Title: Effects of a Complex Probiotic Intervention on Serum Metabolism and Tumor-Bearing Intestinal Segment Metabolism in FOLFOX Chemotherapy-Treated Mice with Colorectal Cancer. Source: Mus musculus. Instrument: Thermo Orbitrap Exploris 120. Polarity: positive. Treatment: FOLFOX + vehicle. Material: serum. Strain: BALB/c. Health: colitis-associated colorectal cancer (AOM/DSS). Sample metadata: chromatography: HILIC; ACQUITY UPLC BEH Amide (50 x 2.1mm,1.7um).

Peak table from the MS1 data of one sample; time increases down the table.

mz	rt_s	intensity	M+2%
526.351	124	2.4e5	-
315.134	124	2.4e5	-
588.365	124	2.2e5	-
128.071	124	2.1e5	-
188.023	124	2.0e5	-
184.003	124	1.7e5	-
400.305	124	1.5e5	-
199.181	124	1.3e5	-
288.217	125	2.4e6	-
358.259	125	1.7e6	-
100.039	125	6.7e5	-
694.422	125	5.3e5	-
583.255	125	4.8e5	-
672.409	125	4.2e5	-
658.287	125	4.1e5	-
920.586	125	4.0e5	-
88.076	125	3.8e5	-
606.320	125	3.1e5	-
566.323	125	2.7e5	-
203.081	125	2.5e5	-
622.291	125	2.4e5	-
650.898	125	2.4e5	-
903.566	125	2.1e5	-
230.248	125	1.9e5	-
947.502	125	1.9e5	-
195.061	125	1.4e5	-
161.071	125	1.3e5	-
186.112	125	1.0e5	-
438.379	125	8.5e4	-
454.328	125	2.2e6	5
240.102	125	2.0e6	-
440.314	125	1.2e6	-
211.039	125	4.0e5	-
462.335	125	3.3e5	-
410.290	125	2.3e5	-
101.071	125	2.1e5	-
385.342	125	2.0e5	-
111.092	125	1.8e5	-
170.012	125	1.3e5	-
233.020	125	1.1e5	-
146.081	125	1.1e5	-
107.967	125	1.0e5	-
276.196	125	9.8e4	-
600.469	125	7.8e4	-
146.060	125	7.7e4	-
114.066	126	6.6e5	-
274.274	126	4.2e5	-
538.351	126	3.9e5	-
552.403	126	3.0e5	-
177.066	126	2.8e5	-
162.066	126	1.9e5	-
570.458	126	1.9e5	-
228.196	126	1.7e5	-
102.055	126	1.7e5	-
695.426	126	1.4e5	-
310.700	126	1.0e5	-
189.114	126	8.1e4	-
302.063	126	6.3e4	-
560.335	127	2.5e6	-
440.278	127	1.7e5	-
169.076	127	1.1e5	-
356.243	127	1.1e5	-
124.039	127	9.0e4	-
280.162	127	7.0e4	-
300.202	127	6.7e4	-
118.032	127	6.2e5	-
534.319	127	6.2e5	-
439.364	127	5.0e5	-
441.380	127	3.2e5	-
84.044	127	2.8e5	-
137.107	127	1.4e5	-
151.062	127	1.3e5	-
115.050	127	1.1e5	-
319.126	127	1.1e5	-
132.077	127	9.9e4	-
286.090	127	6.2e4	-
123.092	127	5.6e4	-
125.071	128	1.9e6	-
122.071	128	8.8e5	-
524.278	128	5.5e5	-
286.201	128	4.8e5	-
258.108	128	4.8e5	-
716.436	128	4.3e5	-
126.066	128	3.7e5	-
562.349	128	3.4e5	-
97.076	128	3.1e5	-
158.129	128	2.7e5	-
135.092	128	2.3e5	-
130.065	128	2.0e5	-
542.288	128	1.7e5	-
180.066	128	1.6e5	-
296.064	128	1.4e5	-
536.371	128	1.1e5	-
127.087	128	9.5e4	-
206.118	128	7.9e4	-
170.071	128	4.7e4	-
171.149	129	5.2e5	-
738.449	129	3.9e5	-
143.082	129	3.5e5	-
140.082	129	1.6e5	-
